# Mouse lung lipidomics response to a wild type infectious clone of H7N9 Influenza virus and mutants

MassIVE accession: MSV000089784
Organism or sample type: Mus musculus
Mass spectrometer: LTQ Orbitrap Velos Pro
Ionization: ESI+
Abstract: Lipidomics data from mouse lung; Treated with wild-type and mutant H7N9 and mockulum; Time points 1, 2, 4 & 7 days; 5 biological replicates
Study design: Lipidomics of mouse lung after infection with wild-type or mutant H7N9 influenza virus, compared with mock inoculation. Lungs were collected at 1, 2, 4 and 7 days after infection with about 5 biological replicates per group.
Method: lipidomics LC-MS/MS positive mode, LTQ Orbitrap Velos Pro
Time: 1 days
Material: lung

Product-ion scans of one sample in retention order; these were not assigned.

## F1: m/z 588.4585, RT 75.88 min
{(142.0698,410)|(197.1292,69)|(447.4549,110)|(489.4700,89)|(500.5892,114)|(514.4192,87)|(528.4814,255)|(529.5804,76)|(530.5128,149)|(543.5952,93)|(546.6893,86)|(552.6636,111)|(553.3257,107)|(558.5653,110)|(560.4960,66)|(569.7749,171)|(570.5670,1000)|(571.4404,524)}

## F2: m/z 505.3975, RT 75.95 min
{(169.1003,60)|(174.0685,62)|(195.0986,63)|(263.2723,71)|(279.3383,56)|(406.3737,71)|(417.0563,54)|(423.3963,74)|(431.2113,74)|(433.4023,68)|(445.3022,151)|(447.3149,99)|(448.2522,64)|(460.1592,148)|(461.2114,52)|(486.8702,143)|(487.5363,1000)|(488.2928,205)}

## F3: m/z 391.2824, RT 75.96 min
{(113.1116,311)|(148.9912,1000)|(167.0252,244)|(233.1333,25)|(261.0470,198)|(279.1583,992)|(280.0639,21)|(373.3214,126)|(374.3095,28)}

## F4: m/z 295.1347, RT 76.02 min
{(123.1177,91)|(137.0185,72)|(149.1146,72)|(179.0665,64)|(207.1492,53)|(221.0792,88)|(235.1390,147)|(237.0565,776)|(239.1927,37)|(249.2782,83)|(251.2409,35)|(253.1603,123)|(259.2580,155)|(263.2899,55)|(267.3139,57)|(276.1896,44)|(277.1573,1000)|(278.1523,52)}

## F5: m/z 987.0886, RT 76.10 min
{(687.8821,157)|(703.7080,87)|(716.8086,86)|(719.8235,110)|(781.8267,112)|(822.6466,84)|(840.9630,95)|(852.9453,184)|(899.3365,143)|(927.1830,482)|(942.1064,132)|(943.2653,142)|(948.9781,97)|(952.1499,97)|(959.0673,97)|(969.0570,849)|(970.1023,1000)|(985.1532,101)}

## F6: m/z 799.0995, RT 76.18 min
{(184.0903,160)|(427.1800,58)|(429.1480,97)|(525.3471,62)|(543.5557,63)|(605.1759,95)|(657.6447,71)|(738.7499,89)|(739.5577,370)|(740.7528,182)|(741.8518,85)|(743.3903,100)|(755.6761,102)|(756.7646,66)|(763.7211,98)|(780.7723,457)|(781.7202,1000)|(789.9563,70)}

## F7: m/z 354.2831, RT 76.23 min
{(103.0984,1000)|(175.1008,740)|(336.4173,79)|(337.2815,297)}

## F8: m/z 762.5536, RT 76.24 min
{(100.1117,1000)|(124.9992,42)|(184.0723,772)|(185.0757,30)|(439.2021,42)|(495.2633,234)|(551.3248,140)|(607.3875,36)}

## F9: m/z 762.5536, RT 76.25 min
{(183.9637,119)|(577.5333,28)|(607.4011,96)|(663.4677,1000)|(664.3810,24)|(743.9845,25)|(744.7001,71)|(745.6643,38)}

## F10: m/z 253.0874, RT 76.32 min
{(95.0850,31)|(100.1117,80)|(108.9260,726)|(109.1007,45)|(116.9674,88)|(123.0798,31)|(123.1165,25)|(126.9365,141)|(132.9622,215)|(149.1317,49)|(150.9724,54)|(168.9830,1000)|(195.0350,81)|(195.1000,25)|(211.0297,163)|(211.1515,42)|(217.1579,27)|(235.1640,34)}

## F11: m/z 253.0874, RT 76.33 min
{(113.0776,30)|(123.1577,36)|(137.1646,31)|(139.0959,23)|(151.1523,28)|(169.0161,86)|(175.1003,26)|(189.1714,22)|(193.0406,178)|(195.0443,260)|(196.0167,28)|(197.1064,29)|(207.1605,67)|(211.0076,1000)|(217.1566,91)|(225.1392,42)|(235.1808,641)|(236.1735,51)}

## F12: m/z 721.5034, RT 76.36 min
{(184.0710,146)|(478.3416,64)|(537.4630,82)|(559.2990,88)|(575.5717,71)|(578.5483,80)|(589.4507,79)|(591.4261,82)|(603.6973,64)|(647.5275,98)|(661.5535,665)|(663.5560,187)|(677.7959,67)|(685.6526,63)|(686.7905,89)|(693.9204,61)|(703.5842,1000)|(704.7155,196)}

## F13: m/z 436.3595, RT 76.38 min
{(100.0768,843)|(103.1184,23)|(322.9999,37)|(324.0383,28)|(324.9269,37)|(337.3448,47)|(373.2120,28)|(376.2032,62)|(378.2427,41)|(391.2300,1000)|(400.3365,35)|(401.2735,30)|(417.3846,47)|(418.3275,267)|(419.2896,86)|(436.3659,32)}

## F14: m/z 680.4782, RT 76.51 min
{(552.5419,22)|(568.4852,34)|(589.6372,25)|(604.5344,40)|(606.4247,53)|(608.4750,32)|(609.4787,25)|(617.6094,86)|(620.6160,38)|(622.7394,50)|(623.6213,52)|(624.4432,305)|(627.3774,44)|(635.7120,56)|(645.6160,61)|(661.8957,129)|(662.5684,1000)|(663.5422,210)}

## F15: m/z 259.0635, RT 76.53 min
{(95.1172,51)|(156.9684,164)|(163.1625,74)|(181.0753,52)|(198.2216,112)|(199.1750,735)|(200.2216,65)|(203.1379,64)|(213.1666,152)|(214.1225,55)|(215.2022,149)|(216.1291,134)|(217.0536,375)|(225.2307,109)|(227.2506,113)|(231.1937,212)|(241.1718,1000)|(242.1167,315)}

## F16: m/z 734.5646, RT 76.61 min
{(184.0036,1000)|(496.4542,23)|(676.6321,21)|(715.9750,25)|(716.7203,101)|(717.6055,36)}

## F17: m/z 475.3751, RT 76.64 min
{(141.1136,139)|(149.0218,98)|(155.0573,106)|(169.1285,88)|(237.1771,99)|(238.1495,63)|(239.1119,83)|(289.1639,181)|(303.2106,187)|(307.2073,111)|(317.0593,217)|(363.1674,124)|(387.3093,79)|(415.2929,82)|(417.4313,89)|(419.2584,1000)|(457.3502,477)|(458.3549,56)}

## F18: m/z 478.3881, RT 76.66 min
{(418.3239,41)|(419.2601,25)|(420.3961,38)|(431.8486,20)|(433.3001,1000)|(434.2735,28)|(442.3775,29)|(443.2873,20)|(460.3637,262)|(461.3758,71)}

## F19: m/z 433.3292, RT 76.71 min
{(99.0819,166)|(127.0485,632)|(141.0840,613)|(148.9605,215)|(167.0452,29)|(275.0881,1000)|(289.1212,918)|(293.1691,255)|(307.2162,227)|(318.9791,61)|(320.9084,343)|(321.9279,30)|(323.0155,234)|(375.3023,36)|(397.4076,28)|(414.4142,35)|(415.3766,197)|(416.3676,76)}

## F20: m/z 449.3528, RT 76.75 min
{(85.1046,297)|(86.1011,133)|(99.1136,248)|(100.0806,184)|(141.0972,816)|(142.1097,582)|(143.1612,129)|(148.9848,104)|(289.2867,396)|(290.2050,955)|(291.1693,1000)|(307.2949,109)|(308.2212,321)|(309.2251,427)|(389.2625,110)|(413.4096,114)|(431.3275,831)|(432.3472,118)}

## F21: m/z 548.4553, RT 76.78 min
{(123.0162,66)|(305.1573,78)|(306.1428,167)|(418.3358,109)|(448.3552,207)|(449.3542,541)|(461.2928,69)|(471.3558,62)|(475.3369,110)|(488.3619,156)|(490.3139,304)|(491.2044,60)|(493.4162,73)|(503.1927,75)|(513.3947,152)|(529.4698,159)|(530.4720,1000)|(531.5571,399)}

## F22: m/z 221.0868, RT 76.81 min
{(90.9521,7)|(102.9520,11)|(104.9676,32)|(116.9676,21)|(118.9832,306)|(132.9987,22)|(136.9937,10)|(160.9257,9)|(161.0299,295)|(179.0404,81)|(221.0869,1000)}

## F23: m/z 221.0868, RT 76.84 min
{(119.0474,31)|(133.0913,46)|(135.1738,56)|(137.0976,26)|(139.0545,51)|(147.0791,80)|(151.1970,84)|(161.0843,245)|(162.0914,81)|(163.1484,124)|(164.1579,37)|(175.2183,93)|(177.1477,80)|(179.1516,209)|(185.1885,59)|(193.1848,158)|(203.1135,1000)|(204.1017,127)}

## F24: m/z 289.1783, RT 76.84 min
{(97.0644,46)|(106.0858,471)|(107.0893,156)|(116.9085,173)|(124.9997,36)|(132.9030,47)|(144.9397,153)|(172.9706,1000)|(173.9716,38)|(174.9135,762)|(190.9824,52)|(227.1998,101)|(228.2027,199)|(229.0331,238)|(232.9916,64)|(271.1676,57)|(271.2058,54)|(271.2434,59)}

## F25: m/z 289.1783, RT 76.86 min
{(88.0964,137)|(106.0791,613)|(107.0786,278)|(165.1130,77)|(187.1407,75)|(191.2022,62)|(205.1108,92)|(213.2224,73)|(225.1048,64)|(227.2463,168)|(228.9143,833)|(230.0275,74)|(231.2024,159)|(243.2275,197)|(247.1775,226)|(261.1713,86)|(271.0952,1000)|(272.0769,482)}

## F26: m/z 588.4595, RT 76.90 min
{(142.0692,325)|(400.2793,75)|(425.4309,94)|(440.3732,62)|(447.3957,117)|(453.4060,119)|(489.5491,101)|(526.4857,59)|(528.3588,178)|(529.3054,58)|(530.3948,249)|(535.2672,65)|(544.5621,114)|(552.3906,170)|(553.4230,157)|(569.6874,107)|(570.5975,1000)|(571.5643,501)}

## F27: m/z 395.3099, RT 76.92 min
{(109.0922,94)|(123.0410,79)|(125.1203,52)|(137.1571,53)|(139.1064,55)|(151.1318,121)|(165.2002,80)|(179.2186,46)|(191.2073,64)|(265.1298,53)|(275.2239,46)|(321.3135,46)|(335.2017,169)|(337.2414,80)|(349.3912,90)|(359.3336,192)|(377.3424,1000)|(378.2974,119)}

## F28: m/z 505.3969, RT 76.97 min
{(251.2702,65)|(311.2617,66)|(361.2808,47)|(417.1976,60)|(429.1756,78)|(431.2224,97)|(445.2809,109)|(447.3296,157)|(459.4863,66)|(460.1642,55)|(461.5043,46)|(462.4569,52)|(469.4811,110)|(470.2396,72)|(486.4287,86)|(487.4720,1000)|(488.2866,271)|(497.2806,69)}

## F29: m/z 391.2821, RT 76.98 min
{(113.0790,321)|(148.9709,1000)|(166.9861,219)|(261.0512,224)|(279.1217,910)|(279.9513,26)|(373.2699,141)}

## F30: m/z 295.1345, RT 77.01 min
{(97.0869,40)|(123.0642,79)|(137.1405,47)|(149.1743,76)|(165.1712,46)|(177.1828,37)|(179.1228,79)|(193.2288,45)|(207.1938,35)|(235.1223,119)|(237.1226,1000)|(239.2982,36)|(249.2117,94)|(253.2657,64)|(259.2485,107)|(267.3171,55)|(277.2529,867)|(278.1958,109)}
